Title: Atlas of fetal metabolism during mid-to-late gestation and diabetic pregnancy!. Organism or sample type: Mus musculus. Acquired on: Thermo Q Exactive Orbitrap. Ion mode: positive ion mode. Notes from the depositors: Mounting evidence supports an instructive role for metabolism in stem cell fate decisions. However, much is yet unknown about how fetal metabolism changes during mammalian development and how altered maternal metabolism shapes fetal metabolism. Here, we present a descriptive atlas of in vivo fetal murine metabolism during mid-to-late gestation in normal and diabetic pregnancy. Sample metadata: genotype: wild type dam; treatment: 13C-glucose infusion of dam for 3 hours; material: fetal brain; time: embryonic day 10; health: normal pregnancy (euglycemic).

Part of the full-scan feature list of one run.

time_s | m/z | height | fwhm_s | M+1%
1293 | 174.1599 | 4.8e3 | 73 | -
1293 | 230.1744 | 3.7e3 | 28 | -
1293 | 225.1227 | 3.7e3 | 101 | -
1303 | 155.1176 | 3.3e3 | 31 | -
1307 | 212.0647 | 2.2e4 | 31 | -
1307 | 118.1003 | 4.3e3 | 83 | -
1307 | 205.1181 | 3.9e3 | 62 | -
1307 | 103.0869 | 3.7e3 | 17 | -
1310 | 250.9937 | 4.1e4 | 281 | -
1310 | 212.1260 | 3.7e4 | 48 | -
1310 | 233.9672 | 1.9e4 | 278 | -
1310 | 259.9622 | 7.6e3 | 268 | -
1310 | 125.0194 | 6.5e3 | 218 | -
1310 | 164.0245 | 5.2e3 | 111 | -
1310 | 196.0392 | 4.8e3 | 207 | -
1310 | 175.9897 | 4.5e3 | 218 | -
1314 | 212.0588 | 4.3e4 | 52 | -
1314 | 274.9932 | 2.8e4 | 288 | -
1314 | 269.0039 | 1.6e4 | 249 | -
1314 | 199.9798 | 1.1e4 | 271 | -
1314 | 337.9398 | 9.2e3 | 261 | -
1314 | 419.9143 | 8.9e3 | 218 | -
1314 | 375.9244 | 7.8e3 | 250 | -
1314 | 341.9371 | 5.9e3 | 225 | -
1314 | 282.9245 | 5.7e3 | 251 | -
1314 | 275.9559 | 4.2e3 | 41 | -
1314 | 149.0596 | 3.7e3 | 24 | -
1317 | 143.0483 | 8.7e3 | 289 | -
1317 | 251.9928 | 4.7e3 | 215 | -
1317 | 271.0898 | 4.7e3 | 52 | -
1317 | 538.8381 | 4.0e3 | 45 | -
1317 | 415.9155 | 3.8e3 | 76 | -
1320 | 297.9475 | 5.2e3 | 147 | -
1320 | 188.0240 | 5.1e3 | 179 | -
1320 | 227.0623 | 4.6e3 | 115 | -
1320 | 278.9273 | 4.2e3 | 21 | -
1324 | 304.9860 | 5.8e3 | 229 | -
1324 | 80.0251 | 4.2e3 | 48 | -
1328 | 174.0007 | 3.0e4 | 264 | -
1328 | 212.0537 | 8.8e3 | 28 | -
1328 | 159.0075 | 7.6e3 | 218 | -
1328 | 281.9699 | 7.2e3 | 243 | -
1328 | 139.9820 | 4.3e3 | 45 | -
1331 | 148.0603 | 6.4e3 | 275 | -
1331 | 118.0057 | 6.2e3 | 265 | -
1331 | 171.1719 | 6.2e3 | 147 | -
1331 | 263.9600 | 6.0e3 | 233 | -
1331 | 161.0919 | 4.7e3 | 56 | -
1331 | 178.0991 | 4.0e3 | 31 | -
1331 | 183.0271 | 3.9e3 | 42 | -
1334 | 119.0397 | 1.2e5 | 325 | -
1334 | 173.0167 | 3.4e4 | 264 | -
1334 | 121.0189 | 2.5e4 | 257 | -
1334 | 247.9825 | 2.0e4 | 257 | -
1334 | 95.0400 | 1.4e4 | 218 | -
1334 | 156.0025 | 1.3e4 | 258 | -
1334 | 124.0412 | 1.3e4 | 297 | -
1334 | 139.0292 | 1.2e4 | 196 | -
1334 | 196.9667 | 1.1e4 | 282 | -
1334 | 325.9597 | 1.1e4 | 250 | -
1334 | 142.0517 | 7.4e3 | 290 | -
1334 | 100.0247 | 6.5e3 | 272 | -
1334 | 141.0656 | 4.8e3 | 55 | -
1334 | 138.0661 | 4.1e3 | 35 | -
1334 | 139.0752 | 3.6e3 | 31 | -
1334 | 277.0874 | 3.3e3 | 35 | -
1338 | 124.0969 | 3.1e4 | 619 | -
1338 | 142.0054 | 2.1e4 | 286 | -
1338 | 260.9969 | 1.2e4 | 258 | -
1338 | 162.0451 | 1.1e4 | 271 | -
1338 | 191.0273 | 4.8e3 | 175 | -
1338 | 207.0727 | 4.1e3 | 52 | -
1338 | 277.9709 | 4.0e3 | 90 | -
1338 | 220.1772 | 3.9e3 | 31 | -
1342 | 403.9368 | 1.1e4 | 243 | -
1342 | 219.9708 | 9.3e3 | 258 | -
1342 | 174.0131 | 8.0e3 | 233 | -
1342 | 143.0301 | 7.8e3 | 243 | -
1342 | 165.0703 | 7.1e3 | 289 | -
1342 | 176.1278 | 5.4e3 | 218 | -
1342 | 224.0754 | 4.9e3 | 115 | -
1342 | 392.2863 | 3.5e3 | 24 | -
1345 | 267.9760 | 6.1e3 | 240 | -
1345 | 178.9927 | 5.0e3 | 38 | -
1345 | 152.0704 | 4.2e3 | 45 | -
1348 | 182.0234 | 7.0e4 | 282 | -
1348 | 186.0358 | 4.3e3 | 79 | -
1352 | 197.0085 | 2.3e4 | 243 | -
1352 | 203.9932 | 1.2e4 | 254 | -
1352 | 282.9724 | 9.7e3 | 167 | -
1352 | 112.0759 | 4.1e3 | 59 | -
1352 | 256.9752 | 3.8e3 | 24 | -
1355 | 166.0460 | 9.5e4 | 311 | 11
1355 | 141.0507 | 6.1e4 | 297 | -
1355 | 97.9917 | 4.6e4 | 289 | -
1355 | 140.9970 | 1.9e4 | 221 | -
1355 | 312.9995 | 1.0e4 | 221 | -
1355 | 180.0616 | 8.2e3 | 258 | -
1355 | 116.0021 | 7.4e3 | 272 | -
1355 | 225.0199 | 7.4e3 | 157 | -
1355 | 182.0287 | 6.3e3 | 196 | -
1355 | 155.9816 | 6.0e3 | 168 | -
1355 | 221.0229 | 5.8e3 | 186 | -
1355 | 328.9776 | 5.3e3 | 168 | -
1359 | 139.0177 | 1.6e5 | 307 | -
1359 | 123.0404 | 1.1e5 | 321 | -
1359 | 135.0666 | 3.4e4 | 241 | -
1359 | 239.9637 | 1.6e4 | 261 | -
1359 | 304.9362 | 1.0e4 | 264 | -
1359 | 223.9859 | 9.7e3 | 246 | -
1359 | 284.9874 | 9.1e3 | 214 | -
1359 | 183.0978 | 6.7e3 | 261 | -
1359 | 143.0107 | 4.9e3 | 100 | -
1359 | 138.0548 | 4.8e3 | 150 | -
1359 | 187.9446 | 4.4e3 | 14 | -
1359 | 88.0583 | 4.2e3 | 153 | -
1359 | 87.0445 | 3.8e3 | 17 | -
1362 | 122.0064 | 5.4e4 | 285 | -
1362 | 137.9837 | 5.0e4 | 292 | -
1362 | 166.0642 | 2.3e4 | 314 | -
1362 | 163.0326 | 1.9e4 | 292 | -
1362 | 157.0283 | 1.4e4 | 285 | -
1362 | 195.9771 | 1.0e4 | 139 | -
1362 | 198.0968 | 9.0e3 | 160 | -
1362 | 260.9116 | 7.1e3 | 271 | -
1362 | 220.9191 | 7.0e3 | 271 | -
1362 | 223.0501 | 7.0e3 | 243 | -
1365 | 257.1527 | 1.1e5 | 278 | 9
1365 | 180.0442 | 3.3e4 | 317 | -
1365 | 275.0904 | 2.4e4 | 220 | -
1365 | 274.0564 | 2.3e4 | 260 | -
1365 | 291.0679 | 2.0e4 | 242 | -
1365 | 165.0673 | 1.9e4 | 310 | -
1365 | 290.0339 | 1.8e4 | 209 | -
1365 | 173.1283 | 1.7e4 | 255 | -
1365 | 212.1205 | 1.0e4 | 34 | -
1365 | 356.0051 | 7.9e3 | 264 | -
1365 | 113.0599 | 5.9e3 | 325 | -
1369 | 212.1053 | 4.9e4 | 338 | -
1369 | 212.1741 | 4.8e4 | 44 | -
1369 | 339.2633 | 3.8e4 | 23 | -
1369 | 297.9594 | 2.8e4 | 302 | -
1369 | 212.0810 | 2.3e4 | 40 | -
1369 | 428.2746 | 1.7e4 | 27 | -
1369 | 130.0498 | 1.2e4 | 248 | -
1369 | 202.0683 | 1.2e4 | 30 | -
1369 | 126.0526 | 9.6e3 | 23 | -
1369 | 380.3361 | 9.6e3 | 13 | -
1372 | 346.9811 | 4.2e4 | 238 | -
1372 | 212.1030 | 4.2e4 | 30 | -
1372 | 351.9365 | 3.8e4 | 281 | -
1372 | 304.2475 | 3.6e4 | 27 | -
1372 | 258.2422 | 3.5e4 | 20 | -
1372 | 212.0748 | 1.9e4 | 30 | -
1372 | 376.3414 | 1.6e4 | 20 | -
1372 | 350.3256 | 1.6e4 | 17 | -
1372 | 460.2682 | 1.6e4 | 13 | -
1372 | 373.9441 | 1.5e4 | 44 | -
1372 | 316.1874 | 1.4e4 | 20 | -
1372 | 212.1113 | 1.2e4 | 110 | -
1372 | 364.3412 | 1.0e4 | 13 | -
1372 | 452.3936 | 9.9e3 | 13 | -
1375 | 279.1585 | 2.1e5 | 27 | 19
1375 | 278.2109 | 1.6e5 | 20 | 17
1375 | 149.0232 | 1.5e5 | 27 | 8
1375 | 432.2372 | 1.4e5 | 23 | 28
1375 | 290.2683 | 1.4e5 | 23 | 19
1375 | 415.2105 | 8.5e4 | 27 | 23
1375 | 295.2374 | 7.8e4 | 20 | 19
1375 | 250.0505 | 7.2e4 | 33 | -
1375 | 122.0813 | 5.5e4 | 40 | -
1375 | 284.1961 | 5.1e4 | 62 | -
1375 | 205.0857 | 4.8e4 | 23 | -
1375 | 330.1692 | 4.8e4 | 23 | -
1375 | 209.0686 | 4.0e4 | 37 | -
1375 | 272.2579 | 3.8e4 | 23 | -
1375 | 256.0584 | 3.5e4 | 44 | -
1375 | 447.9131 | 3.4e4 | 17 | -
1375 | 288.2527 | 3.4e4 | 23 | -
1375 | 332.2787 | 3.1e4 | 23 | -
1375 | 244.2265 | 3.0e4 | 23 | -
1375 | 318.2995 | 3.0e4 | 20 | -
1375 | 267.2060 | 2.9e4 | 20 | -
1375 | 449.9108 | 2.9e4 | 17 | -
1375 | 315.2523 | 2.9e4 | 20 | -
1375 | 430.8869 | 2.5e4 | 17 | -
1375 | 216.1956 | 2.4e4 | 23 | -
1375 | 293.2216 | 2.4e4 | 23 | -
1375 | 378.8999 | 2.4e4 | 23 | -
1375 | 353.2655 | 2.3e4 | 17 | -
1375 | 258.2059 | 2.3e4 | 27 | -
1375 | 418.8922 | 2.2e4 | 30 | -
1375 | 375.9365 | 2.1e4 | 34 | -
1375 | 374.9025 | 2.1e4 | 299 | -
1375 | 166.0861 | 2.0e4 | 30 | -
1375 | 196.0803 | 2.0e4 | 37 | -
1375 | 211.1691 | 2.0e4 | 23 | -
1375 | 246.1960 | 2.0e4 | 23 | -
1375 | 162.1123 | 2.0e4 | 27 | -
1375 | 370.9812 | 1.9e4 | 27 | -
